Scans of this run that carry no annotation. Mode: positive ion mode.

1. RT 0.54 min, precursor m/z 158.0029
strong (>30%): 97.008 106.992 125.003
medium (5-30%): 78.998
weak (<5%): 102.022 111.969 130.017 132.964 141.970 158.003

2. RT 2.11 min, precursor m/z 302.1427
strong (>30%): 86.097 185.165 302.142
medium (5-30%): 203.139 213.160 214.090
weak (<5%): 84.081 116.071 129.102 159.113 167.081 168.085 189.124 199.180 213.087 226.090 243.129 287.119

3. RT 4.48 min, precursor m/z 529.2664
strong (>30%): 212.143 245.113
medium (5-30%): 86.097 211.136 285.160
weak (<5%): 120.081 182.096 185.165 186.100 196.112 230.090 268.133

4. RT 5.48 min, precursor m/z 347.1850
strong (>30%): 79.055 81.070 86.097 93.070 95.050 105.070 107.086 109.065 135.081 137.060 145.101 149.060 157.101 203.107 283.169 311.164 329.175 347.187

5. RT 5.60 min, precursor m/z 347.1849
strong (>30%): 119.086 329.175 347.186
medium (5-30%): 79.055 81.071 86.097 87.045 91.055 93.070 95.050 105.070 107.086 109.065 121.065 145.101 157.101 203.107 311.165

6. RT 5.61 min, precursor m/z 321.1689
strong (>30%): 321.164
medium (5-30%): 81.071 86.097 93.070 95.050 105.070 107.086 109.065 119.086 145.101 161.096 170.126 187.112 257.153 277.142 285.149 303.123 303.159

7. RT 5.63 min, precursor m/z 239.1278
strong (>30%): 95.086 107.086 109.102 123.081 133.101 137.096 149.096 155.107 161.096 165.091 175.112 179.107 193.122 203.107 221.117 239.126
medium (5-30%): 97.065 119.086

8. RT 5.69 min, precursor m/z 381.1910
strong (>30%): 191.070 303.159 345.170 381.196
medium (5-30%): 86.097 93.070 105.070 107.086 109.065 119.086 173.096 259.132 261.148 285.147 287.127 299.163 327.158 363.178

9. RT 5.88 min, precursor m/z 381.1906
strong (>30%): 191.070 303.159 345.169 363.178
medium (5-30%): 81.071 91.055 93.071 95.050 105.070 107.086 109.065 121.065 131.086 252.147 259.133 261.149 285.149 287.128

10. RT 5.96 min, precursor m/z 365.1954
strong (>30%): 329.175 365.197
medium (5-30%): 93.070 105.070 109.065 119.086 121.065 133.101 145.101 149.060 157.101 163.112 181.122 203.107 269.154 283.169 311.164 347.186

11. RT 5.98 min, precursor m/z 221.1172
strong (>30%): 221.113
medium (5-30%): 81.070 85.029 95.086 121.065 137.060 137.096 161.096 163.075 175.112 179.106 185.136 203.107
weak (<5%): 93.070 119.086 133.101 135.080 137.132

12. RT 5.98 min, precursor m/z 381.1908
strong (>30%): 303.159 345.169 363.180
medium (5-30%): 86.097 91.055 93.070 105.070 107.086 109.065 119.086 121.102 135.081 145.101 191.070 261.148 287.128 322.189 327.158

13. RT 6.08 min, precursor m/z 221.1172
strong (>30%): 221.114
medium (5-30%): 81.071 85.029 95.086 119.086 121.065 133.101 137.096 147.081 161.096 163.075 175.112 179.106 185.136 203.107
weak (<5%): 105.070 137.060 175.076

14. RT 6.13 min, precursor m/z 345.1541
strong (>30%): 81.070 86.097 87.045 91.055 93.070 95.050 95.086 105.070 107.086 109.065 119.086 148.004 149.999 155.070 205.025 287.128 299.165 327.160

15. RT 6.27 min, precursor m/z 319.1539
strong (>30%): 319.152
medium (5-30%): 79.055 81.071 91.055 95.050 105.070 107.086 109.065 119.086 131.085 145.101 147.080 161.096 241.122 255.138 259.132 277.144 301.144

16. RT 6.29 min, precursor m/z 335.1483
strong (>30%): 335.146
medium (5-30%): 81.070 93.070 95.050 105.070 107.086 109.065 119.086 121.065 121.101 131.086 133.101 145.101 201.127 275.128 299.130 317.138 317.175

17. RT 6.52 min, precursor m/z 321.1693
strong (>30%): 187.112 321.168
medium (5-30%): 79.055 81.071 93.070 95.050 105.070 107.086 109.065 119.086 131.086 135.080 145.101 159.081 243.137 257.153 285.149 303.159

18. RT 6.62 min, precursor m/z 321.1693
strong (>30%): 321.167
medium (5-30%): 81.070 91.055 93.070 95.050 105.070 107.086 109.065 119.086 131.086 145.101 159.081 159.117 173.096 187.112 257.153 285.148 303.158

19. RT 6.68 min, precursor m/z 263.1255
strong (>30%): 263.125
medium (5-30%): 93.070 109.029 119.086 133.101 143.086 147.080 149.096 157.101 161.096 165.091 203.107 217.122 245.117 245.154
weak (<5%): 86.097 105.070 107.086

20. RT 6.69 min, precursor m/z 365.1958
strong (>30%): 329.175 347.185 365.194
medium (5-30%): 81.071 93.070 95.086 105.070 107.086 109.065 119.086 121.065 133.101 135.081 149.096 163.075 165.091 171.117 301.180

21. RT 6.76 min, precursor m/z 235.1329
strong (>30%): 123.044 203.107 235.130
medium (5-30%): 81.070 93.070 95.086 105.070 107.086 109.102 119.086 133.101 143.086 147.080 161.132 171.117 175.112 189.127 217.122

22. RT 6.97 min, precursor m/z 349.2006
strong (>30%): 121.101 149.096 167.107 331.191 349.199
medium (5-30%): 81.070 91.055 93.070 105.070 107.086 109.065 119.086 121.065 145.101 147.080 163.076 295.169 313.180

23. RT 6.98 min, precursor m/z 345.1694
strong (>30%): 219.102 259.133 261.112 285.148 287.128 303.159 345.168
medium (5-30%): 177.055 205.122 217.122 231.101 231.138 233.117 241.122 243.138 257.153 267.138 327.159

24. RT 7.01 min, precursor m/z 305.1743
strong (>30%): 79.055 81.070 93.070 95.086 105.070 107.086 109.065 117.070 119.086 131.086 143.086 145.101 151.076 173.096 287.164 305.173
medium (5-30%): 91.055 121.065

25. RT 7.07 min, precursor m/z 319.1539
strong (>30%): 319.152
medium (5-30%): 81.070 91.055 93.070 95.050 95.086 105.070 107.086 109.065 119.086 121.065 133.101 135.080 143.086 157.101 185.133 301.143 301.180

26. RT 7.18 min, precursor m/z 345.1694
strong (>30%): 259.133 287.128 345.168
medium (5-30%): 107.086 165.055 191.070 207.065 217.086 219.102 233.117 261.112 267.138 281.153 285.148 299.164 303.159 309.148 327.159

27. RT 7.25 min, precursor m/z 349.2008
strong (>30%): 349.198
medium (5-30%): 81.070 91.055 93.070 105.070 107.086 109.065 119.086 131.086 135.080 145.101 147.080 149.096 161.096 163.075 167.107 313.180 331.190

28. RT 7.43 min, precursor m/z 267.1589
strong (>30%): 137.060 231.138 249.148 267.158
medium (5-30%): 79.055 81.070 95.086 107.086 109.065 119.086 121.101 123.117 133.101 165.091 189.127 203.143 213.127 221.153

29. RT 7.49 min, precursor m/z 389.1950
strong (>30%): 389.194
medium (5-30%): 81.071 91.055 93.070 95.050 95.086 105.070 107.050 107.086 109.065 117.070 119.086 121.065 131.086 135.081 145.101 147.080 371.185

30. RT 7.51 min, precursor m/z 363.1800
strong (>30%): 259.132 287.128 327.159 345.169 363.178
medium (5-30%): 81.071 93.070 95.050 95.086 105.070 107.086 109.065 119.086 121.065 133.102 135.080 159.081 161.096

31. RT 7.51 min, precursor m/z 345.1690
strong (>30%): 345.168
medium (5-30%): 81.070 93.070 95.050 95.086 105.070 107.086 109.065 119.086 121.065 131.086 133.101 145.101 169.101 211.148 281.154 309.149 327.159

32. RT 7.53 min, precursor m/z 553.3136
strong (>30%): 81.071 91.055 93.070 95.086 105.070 107.086 109.102 119.086 129.070 131.086 133.101 143.086 145.101 147.081 161.096 189.091 207.175 275.104

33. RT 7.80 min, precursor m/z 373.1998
strong (>30%): 373.199
medium (5-30%): 79.055 81.070 91.055 93.070 95.050 105.070 107.086 109.065 115.076 117.070 119.086 129.070 131.086 143.086 147.080 305.136 355.190

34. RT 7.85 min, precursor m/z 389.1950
strong (>30%): 389.193
medium (5-30%): 79.055 81.071 91.055 93.070 95.050 95.086 105.070 107.050 107.086 109.065 117.070 119.086 131.086 145.101 147.080 243.152 371.185

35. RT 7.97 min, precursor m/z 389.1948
strong (>30%): 389.193
medium (5-30%): 79.055 81.070 91.055 93.070 95.050 95.086 105.070 107.050 107.086 109.065 117.070 119.086 131.086 133.101 145.101 147.081 371.184

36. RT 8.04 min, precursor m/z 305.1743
strong (>30%): 81.071 109.065 287.164 305.173
medium (5-30%): 79.055 91.055 93.070 95.086 105.070 107.086 109.101 119.086 131.086 133.101 145.101 159.117 161.096 269.154

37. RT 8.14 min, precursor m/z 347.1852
strong (>30%): 81.070 284.164 329.175 347.184
medium (5-30%): 91.055 93.070 105.070 107.086 109.065 113.060 119.086 121.065 131.086 133.101 135.081 145.101 157.101 165.128

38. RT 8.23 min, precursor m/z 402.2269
strong (>30%): 91.055 105.070 107.086 131.086 133.101 135.081 161.096 161.132 384.218
medium (5-30%): 119.086 120.081 147.057 147.081 147.117 169.101 175.112 291.175 366.208

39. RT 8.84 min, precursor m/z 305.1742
strong (>30%): 81.070 93.070 121.065 133.101 151.112 161.132 287.165 287.201 305.173
medium (5-30%): 79.055 91.055 95.086 105.070 107.086 113.060 119.086 121.101 131.086

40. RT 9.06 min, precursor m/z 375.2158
strong (>30%): 375.215
medium (5-30%): 79.055 81.071 91.055 93.070 95.050 95.086 105.070 107.049 107.086 109.065 117.070 119.086 131.086 133.101 135.081 145.101 357.206

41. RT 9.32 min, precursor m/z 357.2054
strong (>30%): 91.055 93.070 105.070 131.086 357.204
medium (5-30%): 79.055 81.071 107.050 107.086 109.065 117.070 119.086 129.070 133.101 157.101 161.096 175.112 339.196

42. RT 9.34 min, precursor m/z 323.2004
strong (>30%): 79.055 81.070 91.055 93.070 95.086 105.070 107.086 109.065 109.102 117.070 119.086 129.070 131.086 133.101 143.086 145.101 157.101 323.198

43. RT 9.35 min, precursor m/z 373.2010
strong (>30%): 79.055 81.071 91.055 93.070 105.070 109.065 121.065 131.086 135.081 147.081 181.086 373.199
medium (5-30%): 95.050 95.086 107.050 117.070 119.086 129.070

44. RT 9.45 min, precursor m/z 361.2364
strong (>30%): 79.055 81.070 91.055 93.070 95.086 105.070 119.086 131.086 133.101 145.101 361.236
medium (5-30%): 107.086 109.065 117.070 121.101 143.085 157.101 325.215

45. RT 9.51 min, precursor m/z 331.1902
strong (>30%): 313.179 331.189
medium (5-30%): 79.055 81.071 91.055 93.070 95.086 105.070 107.086 109.065 119.086 121.101 131.086 133.101 143.086 145.101 163.075 229.122

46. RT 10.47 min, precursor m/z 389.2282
strong (>30%): 167.055 223.064 225.043 299.061
medium (5-30%): 91.058 149.045 227.022 281.051 283.030 285.009
weak (<5%): 95.086 109.101 169.034 229.001 297.082 355.070 389.227

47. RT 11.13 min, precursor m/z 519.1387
strong (>30%): 299.062
medium (5-30%): 91.058 149.045 167.055 239.095 281.051 283.030 344.977 359.028 415.036
weak (<5%): 104.107 221.084 223.063 225.043 266.999

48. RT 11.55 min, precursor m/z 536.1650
strong (>30%): 299.062
medium (5-30%): 91.058 149.045 167.055 225.043 239.095 281.051 283.030 344.976 359.028 415.036
weak (<5%): 221.084 223.064 503.107

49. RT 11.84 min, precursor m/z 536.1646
strong (>30%): 299.062
medium (5-30%): 91.058 149.045 167.055 239.095 281.051 283.030 344.976 359.029 415.036
weak (<5%): 221.084 223.064 225.042 503.106

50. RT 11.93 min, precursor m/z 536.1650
strong (>30%): 299.062
medium (5-30%): 91.058 149.045 167.055 223.064 225.042 239.095 281.051 283.031 344.976 359.028 415.037
weak (<5%): 221.085 503.106

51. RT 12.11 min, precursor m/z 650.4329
strong (>30%): 327.078 397.156 467.235 537.313 607.391

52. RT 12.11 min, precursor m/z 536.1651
strong (>30%): 299.062
medium (5-30%): 91.058 149.045 167.055 239.095 281.051 283.030 344.976 359.027 415.036
weak (<5%): 221.084 223.064 225.043 503.107

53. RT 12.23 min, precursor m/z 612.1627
strong (>30%): 223.064 299.062 355.070
medium (5-30%): 91.058 225.043 227.023 281.051 283.030 285.010 297.082 373.078
weak (<5%): 268.978 371.102

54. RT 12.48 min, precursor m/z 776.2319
strong (>30%): 91.058 223.064 285.010 299.062 355.070 359.028 371.101
medium (5-30%): 149.045 167.055 225.043 227.022 268.978 281.051 297.082 303.021 341.018 373.081 429.089

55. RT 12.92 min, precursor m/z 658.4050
strong (>30%): 86.006 214.126 529.253
medium (5-30%): 102.001 161.133 198.131 217.122 242.988 417.164 658.402
weak (<5%): 175.148 242.004 287.200 313.065 347.087 389.096 424.206 459.175

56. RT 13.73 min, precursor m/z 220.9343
strong (>30%): 90.977
medium (5-30%): 161.096 161.108
weak (<5%): 105.070 119.086 133.101 137.060 147.081 165.055 175.112 179.105 179.120 203.106

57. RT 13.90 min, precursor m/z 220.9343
strong (>30%): 90.977
medium (5-30%): 161.096 175.111
weak (<5%): 105.070 119.086 133.065 133.101 137.060 137.108 147.081 147.117 161.108 161.133 163.075 165.055 179.104 179.121 203.106

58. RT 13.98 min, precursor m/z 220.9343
strong (>30%): 90.977
medium (5-30%): 161.096 161.108 165.055 175.111 179.105
weak (<5%): 105.070 119.086 133.101 137.060 137.096 137.107 143.086 147.081 147.117 161.060 179.121 203.106

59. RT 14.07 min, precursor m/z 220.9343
strong (>30%): 90.977
medium (5-30%): 161.096 161.108 165.054 175.112 203.107
weak (<5%): 91.055 105.070 119.086 133.102 137.060 137.108 147.081 147.117 161.060 161.133 179.107 179.121

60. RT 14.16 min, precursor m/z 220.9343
strong (>30%): 90.977
medium (5-30%): 161.096 161.108 165.055 175.112 203.106
weak (<5%): 105.070 107.086 119.086 133.101 137.060 143.086 147.080 147.117 161.060 161.133 179.104 179.120

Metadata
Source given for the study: environmental samples
Mass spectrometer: Q Exactive
Sample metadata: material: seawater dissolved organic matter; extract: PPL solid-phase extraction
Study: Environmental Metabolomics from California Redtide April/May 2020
